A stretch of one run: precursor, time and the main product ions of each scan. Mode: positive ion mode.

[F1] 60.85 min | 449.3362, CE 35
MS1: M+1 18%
strong (>30%): 314.2878 373.3864
weak (<5%): 379.4602 390.3684

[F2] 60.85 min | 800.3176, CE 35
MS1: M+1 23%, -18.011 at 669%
strong (>30%): 653.3829 670.3807 671.4089 782.4210
medium (5-30%): 578.3541 593.5223 595.0891 596.2919 652.1900 669.4196 724.3487 781.2626
weak (<5%): 491.4626 492.4432 550.5884 635.4372 707.6335 725.4408

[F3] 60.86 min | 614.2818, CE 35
strong (>30%): 467.2941 564.2997 582.4011 596.4128
medium (5-30%): 257.2976 404.4244 435.3114 453.2863 454.2948 466.3112 484.7998 485.4221 539.4608 570.4228 581.3792 595.4213 600.3399
weak (<5%): 241.1349 407.2937 411.3922 426.0369 438.2964 451.0015 549.5942 552.4471 553.5352 569.2656 580.1726

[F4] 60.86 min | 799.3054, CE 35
strong (>30%): 669.3140 670.3229
medium (5-30%): 491.4105 576.2366 577.3088 592.5157 594.2226 595.3149 651.3984 652.4120 723.3238 724.3387 780.4148 781.5071
weak (<5%): 435.1580 492.3685 566.2813 567.2396 578.4415 593.4795 650.7325 668.3386

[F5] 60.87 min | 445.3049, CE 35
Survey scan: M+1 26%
strong (>30%): 342.3794 401.3649
medium (5-30%): 176.1487 190.0981
weak (<5%): 227.1051 259.2987 324.3694

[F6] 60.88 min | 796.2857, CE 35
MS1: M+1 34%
strong (>30%): 592.2294 667.2772
medium (5-30%): 505.2233 574.2823 575.2664 649.2834 721.2867 778.3505
weak (<5%): 291.0862 323.0968 326.2112 417.2133 523.4041 546.4329 564.4266 632.2512 650.2866 703.0771

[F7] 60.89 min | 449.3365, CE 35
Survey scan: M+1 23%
strong (>30%): 314.2882 373.4034
weak (<5%): 328.3634 390.3792

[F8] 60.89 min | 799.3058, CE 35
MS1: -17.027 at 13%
strong (>30%): 669.3034 670.3508
medium (5-30%): 491.3430 577.2906 592.4824 593.7119 594.3299 595.3419 651.3154 652.4019 723.2599 724.3726 780.3724 781.4730
weak (<5%): 259.2516 435.1801 492.3445 566.2428 576.3627 578.4177

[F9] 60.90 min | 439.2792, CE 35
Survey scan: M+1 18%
strong (>30%): 275.2921 421.3658
medium (5-30%): 404.1897 422.3060

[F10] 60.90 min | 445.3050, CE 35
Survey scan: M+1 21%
strong (>30%): 342.3012 401.3763
medium (5-30%): 176.0959
weak (<5%): 190.1351 211.2442 227.1873 259.2161 324.3486 399.1620 427.3618 436.0855

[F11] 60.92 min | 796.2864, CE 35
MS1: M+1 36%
strong (>30%): 592.2191 649.2979 667.2841
medium (5-30%): 505.2894 574.2512 575.3063 721.4052 778.4657
weak (<5%): 417.3978 546.3527 547.2636 564.4539 632.4736 703.3520 777.6796

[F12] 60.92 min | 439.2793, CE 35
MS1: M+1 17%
strong (>30%): 275.2403 421.3648
medium (5-30%): 422.4062
weak (<5%): 403.6976 404.4147

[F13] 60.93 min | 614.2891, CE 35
strong (>30%): 435.1653 467.2835 564.3629 582.3839 595.5978 596.3372
medium (5-30%): 257.0602 436.2595 453.2205 454.1916 466.4610 485.2717 539.2876 546.3138 577.5871 578.3709 581.3475 592.9710
weak (<5%): 280.7061 307.2325 351.3260 353.3096 483.5534 549.3381 563.2676 570.4500 579.3665 597.3965

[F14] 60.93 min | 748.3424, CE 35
strong (>30%): 601.5281 712.3384 730.4912
medium (5-30%): 271.1569 417.2953 455.1671 546.2600 547.2663 583.3018 655.5969 694.4648 699.5075 711.6646 729.8356
weak (<5%): 371.0392 405.3811 480.0658 489.2579 498.1980 559.2344 612.3572 619.9327 627.8419 637.5287 649.2103 650.0781 673.4760 722.9656

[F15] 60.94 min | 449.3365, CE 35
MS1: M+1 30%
strong (>30%): 314.3591
medium (5-30%): 315.3248 373.3779 374.4519
weak (<5%): 379.4132 390.4092

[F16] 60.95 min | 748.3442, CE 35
strong (>30%): 601.1672 712.3912 730.3231
medium (5-30%): 360.1885 367.1085 405.2996 486.5545 489.6989 491.4122 583.4940 619.3813 649.6331 694.6011 703.7952 729.5892 731.3204
weak (<5%): 341.1603 473.5141 498.3082 565.5794 606.1457 618.3388 632.3858 655.4763 658.2424 660.5132 673.2870 697.9851

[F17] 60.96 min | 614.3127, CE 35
strong (>30%): 435.3677 467.4339 564.4318 582.3492 595.8555 596.4699
medium (5-30%): 257.0957 453.3339 454.3280 466.7930 484.4101 485.2856 539.4273 549.9742 570.4762 578.3951 581.7188 597.6255
weak (<5%): 309.3082 417.2355 465.2814 507.1845 510.8777 513.5538 521.2497 538.6040 540.7411 580.8773

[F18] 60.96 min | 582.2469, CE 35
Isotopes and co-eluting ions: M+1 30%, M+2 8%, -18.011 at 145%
strong (>30%): 435.2717 453.2179 564.3601 565.3245
medium (5-30%): 275.2151 306.0478 324.0154 436.3604 454.2014 489.2177 490.3369 507.2405 508.3170 539.3763
weak (<5%): 176.9594 241.1045 276.2027 308.0849 332.3680 417.3876 421.2960 493.3793 538.2458 546.5472 547.5064 550.2031 566.2490 573.4395

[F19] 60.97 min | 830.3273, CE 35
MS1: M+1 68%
strong (>30%): 669.3834 798.3088
medium (5-30%): 651.4758 668.7441 700.2598 701.2740 780.2303
weak (<5%): 576.1224 594.3643 682.4776 683.5186 723.4315 812.4026

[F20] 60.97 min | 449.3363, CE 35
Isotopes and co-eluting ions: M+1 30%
strong (>30%): 314.3097 373.3763
medium (5-30%): 315.2938 374.4226
weak (<5%): 379.2876 390.2862

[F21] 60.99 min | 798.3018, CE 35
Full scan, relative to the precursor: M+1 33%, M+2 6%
strong (>30%): 670.3418 671.3185
medium (5-30%): 577.2809 594.5692 595.3647 596.4498 652.4085 653.4601 669.4518 724.3590 781.3216 782.4173
weak (<5%): 491.4101 492.4002 567.3361 578.3033 593.7275 651.5534 725.3672

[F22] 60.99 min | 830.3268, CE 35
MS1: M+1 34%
strong (>30%): 669.4598 798.4819
medium (5-30%): 651.3118 668.7922 701.3928 723.3030 797.7121 812.3568
weak (<5%): 576.3085 625.4133 683.1199 700.5335 780.3537

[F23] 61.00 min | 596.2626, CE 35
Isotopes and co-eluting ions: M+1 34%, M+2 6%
strong (>30%): 449.3315 564.3168
medium (5-30%): 442.4354 450.4089 467.3801 521.3107 546.3812 565.3990 578.1979 579.3868
weak (<5%): 325.2045 417.3331 435.3984 443.4661 468.4127 489.2615 522.3005

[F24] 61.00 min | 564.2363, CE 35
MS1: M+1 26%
strong (>30%): 546.3023 547.2875
medium (5-30%): 271.2110 417.2795 418.2296 433.1341 435.2794 436.2175 489.2217 490.3581
weak (<5%): 257.1306 386.3813 443.1674 444.2724 548.2446

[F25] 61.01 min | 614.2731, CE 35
strong (>30%): 435.2665 467.3909 564.3291 582.3173 595.5218 596.3423
medium (5-30%): 308.0789 453.1131 454.2226 466.3497 485.1943 489.2299 539.3251 578.4016 581.4691
weak (<5%): 257.0644 274.0427 275.1594 397.3944 418.2676 451.3993 507.3432 521.2084 538.4356 549.8281 552.3914 570.3755 577.2192

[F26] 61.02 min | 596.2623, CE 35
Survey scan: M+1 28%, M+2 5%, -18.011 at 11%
strong (>30%): 449.2407 564.2700
medium (5-30%): 325.1964 417.2776 435.3494 442.4565 467.3644 521.3447 577.4446 578.4680
weak (<5%): 321.2909 453.4799 489.4642 546.4534

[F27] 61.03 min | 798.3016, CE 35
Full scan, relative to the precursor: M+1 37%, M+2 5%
strong (>30%): 670.3633 671.3350
medium (5-30%): 492.3192 577.3060 578.3312 594.5052 595.2971 596.3878 652.3748 653.4186 669.3941 724.3495 781.3878 782.4672
weak (<5%): 491.4253 493.3831 567.3901 593.7651 651.3833 725.4122

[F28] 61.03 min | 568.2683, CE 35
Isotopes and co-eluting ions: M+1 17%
strong (>30%): 421.3277 549.3213 550.2526
medium (5-30%): 243.2271 403.2953 420.3209 439.2422 475.3717
weak (<5%): 261.2635 274.1364 318.3484 402.3241 438.2845 492.2540 493.3547

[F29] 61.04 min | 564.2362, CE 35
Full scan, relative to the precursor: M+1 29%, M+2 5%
strong (>30%): 546.2838 547.2676
medium (5-30%): 271.1885 417.2792 418.3123 433.2026 435.2202 436.2512 489.2143 490.2365
weak (<5%): 291.3109 443.1823

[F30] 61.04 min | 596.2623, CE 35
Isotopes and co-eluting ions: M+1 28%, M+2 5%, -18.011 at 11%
strong (>30%): 449.3088 564.2643
medium (5-30%): 325.1196 417.3489 435.3174 442.3166 450.2941 467.1444 521.2438 565.3087 578.2861 579.3447
weak (<5%): 241.2857 418.2719 468.4545 522.4866 546.3164 587.7278

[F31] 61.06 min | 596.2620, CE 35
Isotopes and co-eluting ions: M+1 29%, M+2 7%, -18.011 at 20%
strong (>30%): 449.3146 564.2763
medium (5-30%): 435.3672 442.2903 467.2198 521.2994 577.2496 578.3655
weak (<5%): 316.2334 325.3197 332.2403 404.1144 417.1876 428.4055 431.5026 453.2852 466.2998 489.3268 565.4343 567.3895

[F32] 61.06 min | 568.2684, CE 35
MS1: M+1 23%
strong (>30%): 421.3113 549.2293 550.2769
medium (5-30%): 243.2115 420.4772 439.2247 475.3256
weak (<5%): 274.1942 365.3174 402.4135 403.4367 437.4937 438.2682 474.3903 492.1588 493.2568 505.3215 532.3861

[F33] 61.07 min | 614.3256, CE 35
strong (>30%): 467.3187 564.4699 582.3052 595.5841 596.3287
medium (5-30%): 419.3796 435.2635 453.3229 454.3396 466.1516 485.2092 521.0994 539.1602 563.8290 570.3741 578.0005 581.3543
weak (<5%): 257.2179 315.0874 444.2072 468.4921 471.5067 482.9363 507.3045 552.5094 568.8553 597.0220 605.4261

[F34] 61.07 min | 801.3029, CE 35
strong (>30%): 671.3314 672.3986 782.3213 783.4365
medium (5-30%): 579.3610 595.5380 596.3516 652.7383 653.4528 654.3727 670.4870 725.2525 726.4052
weak (<5%): 437.2407 491.4716 492.4255 577.9457 578.7487 594.4733 597.3175 669.2916 707.5549

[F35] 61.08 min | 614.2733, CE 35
strong (>30%): 467.3907 564.3525 582.2659 595.5895 596.3381
medium (5-30%): 257.2913 435.3208 453.2015 454.2108 466.2980 485.3809 532.2011 538.5795 539.3154 563.6710 570.3177 578.2676 581.4644
weak (<5%): 382.1431 449.4241 452.3778 521.4970 549.8804 551.2780 552.3917 569.3030 592.5219 597.2716

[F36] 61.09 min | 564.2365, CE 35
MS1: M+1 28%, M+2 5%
strong (>30%): 547.2894 548.3071
medium (5-30%): 271.1057 272.0743 401.2275 418.2657 419.3115 436.2410 437.2534 473.2969 490.2125 491.3287
weak (<5%): 275.2459 316.2501 388.2765 404.3445 417.3320 433.1315 434.0945 435.2526 444.3020 445.2675 530.3182

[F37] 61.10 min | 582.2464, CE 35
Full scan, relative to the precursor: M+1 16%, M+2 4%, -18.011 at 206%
strong (>30%): 435.2475 453.1934 563.7197 564.3715
medium (5-30%): 274.1180 275.2950 306.0859 308.1733 324.1283 421.2905 489.2654 507.3623 508.4425 546.3535
weak (<5%): 177.0952 245.2468 291.2974 309.3397 332.1801 350.2055 404.0843 417.4240 451.7759 454.3146 537.3897 549.7706 550.4630 558.2297

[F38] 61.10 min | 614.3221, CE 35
strong (>30%): 467.3743 564.2262 582.4373 595.5466 596.3852
medium (5-30%): 435.2341 453.1010 454.1583 466.5550 485.1464 521.1712 539.0198 570.2640 578.2364 581.6301
weak (<5%): 257.1057 307.1791 308.2244 402.2826 433.2188 450.2385 507.3784 540.9761 549.7675 552.1752 556.4517 568.5364 604.6402

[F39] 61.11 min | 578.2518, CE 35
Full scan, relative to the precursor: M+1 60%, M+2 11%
strong (>30%): 431.3320 560.3170
medium (5-30%): 402.3358 403.3720 404.4080 559.4605
weak (<5%): 503.3458 561.4122

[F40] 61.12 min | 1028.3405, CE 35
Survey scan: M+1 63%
strong (>30%): 607.3035 736.4127 881.2881 899.4325 1010.5840
medium (5-30%): 514.1388 532.1340 538.2429 641.0023 661.2151 718.3427 806.2113 853.2603 935.4583 953.5798 992.4690 1009.9255
weak (<5%): 404.3922 410.3732 589.4163 598.3545 614.3931 770.4224 788.4470 824.5186 836.3741 863.4794 966.4097

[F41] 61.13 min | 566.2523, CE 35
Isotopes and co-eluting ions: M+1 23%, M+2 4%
strong (>30%): 547.3041 548.2764
medium (5-30%): 271.1281 272.1737 401.3555 419.2651 436.3509 437.3831 473.3856 490.3889 491.2488
weak (<5%): 179.0271 259.3059 274.1129 275.2033 316.2963 388.2961 417.3422 418.3881 433.1478 434.1990 435.2749 444.2821 445.3249 504.4713 530.5529

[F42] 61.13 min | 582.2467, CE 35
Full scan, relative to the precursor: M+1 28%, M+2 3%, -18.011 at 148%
strong (>30%): 435.2509 453.3082 564.3494
medium (5-30%): 274.0803 275.2312 291.2198 306.1497 309.2698 324.1468 379.2714 417.3123 452.4829 489.3077 507.4246 508.4680 563.4992
weak (<5%): 177.1041 241.1729 288.1595 340.3561 350.1132 391.3393 404.2451 421.3305 433.2599 454.2840 538.4787 546.4665

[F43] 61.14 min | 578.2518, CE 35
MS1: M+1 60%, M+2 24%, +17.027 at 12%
strong (>30%): 431.2819 560.2274
medium (5-30%): 402.3993 403.3569
weak (<5%): 401.3771 404.4183 542.4554

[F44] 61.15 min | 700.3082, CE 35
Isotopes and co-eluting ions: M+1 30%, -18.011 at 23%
strong (>30%): 682.4183
medium (5-30%): 246.1432 264.0614 273.1774 316.3546 401.1675 408.2782 419.2515 474.2392 513.1219 583.9808 607.1283 625.5956 673.2742
weak (<5%): 245.2175 298.0981 362.2002 426.0038 496.2689 570.3502 570.9584 634.5427 637.4338 650.4083 656.4047 664.5853 667.6924 685.8295

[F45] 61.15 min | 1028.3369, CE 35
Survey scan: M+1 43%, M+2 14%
strong (>30%): 607.1892 736.3021 881.5325 899.3224 1010.5261
medium (5-30%): 532.2994 538.3042 566.2867 598.3462 673.4173 718.3884 806.1780 824.2231 863.1694 880.9215 953.2745 966.6205 992.5139 1009.8539
weak (<5%): 404.2455 513.8438 520.1605 574.0867 643.2219 753.2557 835.6542 895.4265 935.5505

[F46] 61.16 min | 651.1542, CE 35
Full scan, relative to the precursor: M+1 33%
strong (>30%): 271.0695 519.2473
medium (5-30%): 433.1559
weak (<5%): 403.2807 475.1865 565.3852 632.3321 633.2613

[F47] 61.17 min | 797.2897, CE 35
strong (>30%): 592.2657 649.3912 667.3104 668.3652
medium (5-30%): 291.2367 499.3394 505.2444 523.3399 574.2224 575.4305 593.2526 650.3344 721.4578 778.3539 779.5080
weak (<5%): 489.3601 500.2729 504.2284 506.3212 546.2033 564.3860 633.5506 722.3470 764.2158

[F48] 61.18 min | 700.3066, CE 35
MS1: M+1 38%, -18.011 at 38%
strong (>30%): 264.2176 682.3243
medium (5-30%): 246.1366 273.2677 275.2341 316.2214 400.7145 401.3483 408.2290 419.2737 570.0862 625.6249 638.8327
weak (<5%): 216.1620 227.1143 315.3494 391.4550 511.5162 553.7459 586.7415 607.6696 624.1899 627.0258 654.0026 655.8155 659.4237 664.2859 668.4390

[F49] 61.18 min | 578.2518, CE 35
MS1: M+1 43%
strong (>30%): 431.2595 560.3378 561.2978
medium (5-30%): 225.1358 403.2872 404.3448 432.3436 450.2676 535.4647 543.1226 562.3242
weak (<5%): 313.2864 402.2112 468.2816 504.4523 505.3162 543.9434 551.4416

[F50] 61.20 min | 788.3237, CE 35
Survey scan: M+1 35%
strong (>30%): 609.2470 627.3080 641.4136 659.4344 713.4623 756.3596
medium (5-30%): 263.0600 281.1891 303.1483 431.2004 463.3737 577.3181 591.2645 623.4058 640.8065 658.7672 681.4932 738.4252 769.3775 770.3560
weak (<5%): 235.1183 313.2273 328.2344 449.1758 481.2645 524.1973 595.2978 695.3964

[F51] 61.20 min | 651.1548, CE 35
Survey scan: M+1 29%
strong (>30%): 271.1054 519.1694
medium (5-30%): 433.1517
weak (<5%): 403.2368 475.1333 521.2923 565.2053 632.6026 633.3845 641.8098

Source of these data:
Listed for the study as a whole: Petroselinum crispum, blank sample
Acquired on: LTQ-FT (Thermo Fisher Scientific)
Sample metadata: organism: Petroselinum crispum; treatment: cultivation shelf grown; tissue: root; cultivar: Paramount
Dataset: LC-MS analysis of parsley
